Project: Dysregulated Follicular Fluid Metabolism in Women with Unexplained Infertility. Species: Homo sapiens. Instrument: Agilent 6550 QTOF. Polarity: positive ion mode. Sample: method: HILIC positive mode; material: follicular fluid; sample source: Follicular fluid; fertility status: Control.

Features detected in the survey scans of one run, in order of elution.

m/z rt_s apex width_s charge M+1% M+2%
580.3329 768 1.6e3 22 - - -
190.1063 771 3.5e3 44 - - -
474.2397 774 2.7e3 206 - - -
317.1866 774 1.6e3 37 - - -
536.2831 774 1.6e3 38 - - -
239.1113 779 3.0e3 406 - - -
148.0518 779 2.1e3 22 - - -
193.0515 779 2.0e3 244 - - -
488.2481 779 1.8e3 163 - - -
389.1455 779 1.6e3 25 - - -
349.0747 782 1.5e3 26 - - -
196.0595 785 3.7e3 30 - - -
282.1512 785 2.4e3 281 - - -
210.0930 785 2.2e3 322 - - -
123.0094 785 2.1e3 138 - - -
387.1675 785 2.0e3 430 - - -
428.2030 785 1.7e3 22 - - -
145.0301 790 3.1e3 375 - - -
132.1007 790 2.6e3 459 - - -
158.0614 790 2.6e3 506 - - -
244.1185 790 2.0e3 117 - - -
200.0719 790 2.0e3 172 - - -
270.1894 790 1.8e3 72 - - -
296.1276 793 7.2e3 597 - - -
396.1785 793 2.2e3 171 - - -
566.2992 793 2.0e3 178 - - -
144.0632 796 2.3e3 108 - - -
261.0890 796 2.0e3 215 - - -
564.3517 796 1.6e3 51 - - -
363.0981 801 2.2e3 225 - - -
399.2060 801 2.0e3 248 - - -
448.2204 801 1.9e3 404 - - -
252.0984 801 1.9e3 47 - - -
476.2145 801 1.7e3 44 - - -
146.0878 804 3.6e3 69 - - -
111.0795 804 1.9e3 135 - - -
268.1046 808 4.8e3 513 - - -
497.2444 811 2.5e3 551 - - -
566.1170 811 2.5e3 372 - - -
566.3255 811 1.6e3 40 - - -
468.9570 811 1.5e3 32 - - -
307.1297 814 4.3e3 661 - - -
104.0154 814 3.7e3 389 - - -
466.2316 814 2.4e3 58 - - -
378.2027 814 2.0e3 170 - - -
255.1024 814 1.8e3 173 - - -
255.0330 814 1.8e3 32 - - -
245.0932 818 3.3e3 594 - - -
388.2476 818 2.3e3 194 - - -
264.1042 822 3.6e3 82 - - -
361.1558 822 2.4e3 512 - - -
364.1513 822 2.2e3 39 - - -
567.3081 822 1.9e3 64 - - -
300.1983 822 1.5e3 21 - - -
103.0199 825 4.0e3 354 - - -
339.1609 825 3.9e3 141 - - -
567.3123 825 1.8e3 26 - - -
175.0785 825 1.7e3 73 - - -
113.0040 829 3.9e3 328 - - -
304.0803 829 1.6e3 25 - - -
394.2013 833 5.3e3 663 - - -
273.1226 833 1.9e3 102 - - -
229.1628 833 1.9e3 119 - - -
257.0930 833 1.6e3 50 - - -
290.0706 836 3.6e3 480 - - -
179.0705 836 2.6e3 262 - - -
252.1004 836 2.0e3 61 - - -
332.1250 836 1.9e3 167 - - -
396.2248 840 3.3e3 314 - - -
477.1902 840 2.8e3 554 - - -
154.0482 840 2.7e3 205 - - -
176.0992 844 3.0e3 75 - - -
488.2125 844 2.0e3 307 - - -
596.3364 844 1.9e3 330 - - -
479.2420 844 1.9e3 128 - - -
129.0644 844 1.6e3 21 - - -
299.1816 844 1.6e3 32 - - -
260.0947 847 3.9e3 583 - - -
474.2371 847 2.8e3 53 - - -
495.2894 847 2.6e3 82 - - -
130.0859 847 2.2e3 163 - - -
551.3141 847 2.0e3 135 - - -
161.0906 847 1.7e3 47 - - -
179.0544 851 4.2e3 348 - - -
412.2240 851 2.6e3 562 - - -
415.1613 851 1.6e3 28 - - -
277.1355 855 5.6e3 17 - - -
115.0194 855 5.4e3 340 - - -
290.1194 855 3.9e3 653 - - -
291.0966 855 2.8e3 285 - - -
580.3420 855 1.9e3 61 - - -
111.0897 855 1.8e3 46 - - -
417.1764 858 5.2e3 702 - - -
152.0554 858 5.2e3 541 - - -
522.2593 858 3.7e3 657 - - -
481.2491 858 3.6e3 341 - - -
420.1932 858 2.9e3 626 - - -
274.0914 858 2.5e3 50 - - -
524.2814 858 2.2e3 456 - - -
296.1697 858 1.8e3 50 - - -
255.0326 858 1.8e3 22 - - -
193.0683 858 1.7e3 105 - - -
402.2284 858 1.5e3 47 - - -
477.2518 861 3.0e3 562 - - -
287.1035 861 2.9e3 173 - - -
334.9992 861 2.5e3 432 - - -
147.0755 861 1.9e3 25 - - -
292.1332 861 1.8e3 17 - - -
405.1750 861 1.8e3 29 - - -
206.0659 865 2.9e3 514 - - -
144.0636 865 2.0e3 170 - - -
302.1850 865 1.9e3 120 - - -
345.1641 865 1.7e3 46 - - -
316.1995 865 1.6e3 18 - - -
305.1230 869 2.2e3 33 - - -
132.0651 869 1.8e3 43 - - -
102.0538 872 6.0e3 50 - - -
273.0886 872 5.0e3 565 - - -
293.1125 872 4.1e3 626 - - -
349.2111 872 4.0e3 661 - - -
267.1262 872 3.9e3 51 - - -
146.0797 872 2.9e3 44 - - -
364.1513 872 2.4e3 72 - - -
538.3012 872 1.9e3 273 - - -
341.2169 872 1.7e3 43 - - -
436.2536 876 3.0e3 538 - - -
483.2899 876 2.1e3 304 - - -
125.0694 876 1.9e3 87 - - -
236.0912 879 4.5e3 543 - - -
132.0161 879 2.5e3 318 - - -
120.0816 879 1.9e3 47 - - -
420.2295 879 1.8e3 290 - - -
580.3339 879 1.7e3 15 - - -
240.0886 883 3.7e3 478 - - -
567.2774 883 3.0e3 568 - - -
384.2285 883 2.2e3 142 - - -
533.3077 883 1.8e3 47 - - -
252.0996 883 1.8e3 51 - - -
332.1952 883 1.7e3 36 - - -
486.2856 883 1.7e3 69 - - -
328.1675 887 2.3e3 174 - - -
441.2400 887 2.2e3 254 - - -
581.2934 887 2.2e3 422 - - -
244.1187 887 2.0e3 22 - - -
217.0483 890 4.8e3 558 - - -
111.0097 890 4.6e3 331 - - -
217.0876 890 4.4e3 390 - - -
467.2572 890 2.1e3 36 - - -
337.0053 890 2.0e3 26 - - -
270.1894 890 1.8e3 65 - - -
333.1785 894 3.1e3 404 - - -
509.2731 894 2.3e3 310 - - -
370.1972 894 2.3e3 65 - - -
380.2514 894 2.2e3 505 - - -
552.2842 894 2.1e3 80 - - -
442.2494 894 1.8e3 65 - - -
415.1614 894 1.7e3 105 - - -
258.2758 894 1.6e3 39 - - -
422.2380 898 3.1e3 409 - - -
549.2873 898 3.0e3 462 - - -
438.2682 898 2.3e3 353 - - -
554.2970 898 1.9e3 37 - - -
100.1107 898 1.9e3 123 - - -
567.3098 898 1.9e3 109 - - -
399.2018 898 1.9e3 39 - - -
561.3011 898 1.6e3 48 - - -
219.0848 901 3.7e3 627 - - -
505.2718 901 2.8e3 476 - - -
566.2993 901 2.3e3 87 - - -
566.3255 901 1.9e3 80 - - -
410.2153 905 4.5e3 50 - - -
325.1813 905 2.8e3 558 - - -
244.2245 905 1.8e3 29 - - -
257.0927 905 1.7e3 36 - - -
474.2412 909 2.8e3 187 - - -
507.2880 909 2.6e3 243 - - -
472.2168 909 1.8e3 18 - - -
398.2092 912 4.8e3 655 - - -
401.1824 912 4.0e3 728 - - -
231.0787 912 2.3e3 360 - - -
622.3174 912 2.0e3 315 - - -
325.1417 916 4.2e3 709 - - -
269.1584 916 2.4e3 29 - - -
378.2099 916 2.1e3 36 - - -
370.2186 916 2.1e3 79 - - -
313.0354 920 5.5e3 615 - - -
219.1012 920 3.1e3 409 - - -
341.1900 920 2.5e3 554 - - -
358.1416 920 2.4e3 450 - - -
123.0091 920 2.3e3 90 - - -
370.2039 920 2.3e3 29 - - -
564.3521 920 1.8e3 54 - - -
481.2769 920 1.7e3 43 - - -
209.1373 920 1.7e3 25 - - -
138.0263 923 6.6e3 343 - - -
319.1306 923 4.7e3 586 - - -
264.1027 923 3.7e3 187 - - -
170.0851 923 2.0e3 130 - - -
317.1137 923 2.0e3 167 - - -
132.0646 923 1.8e3 37 - - -
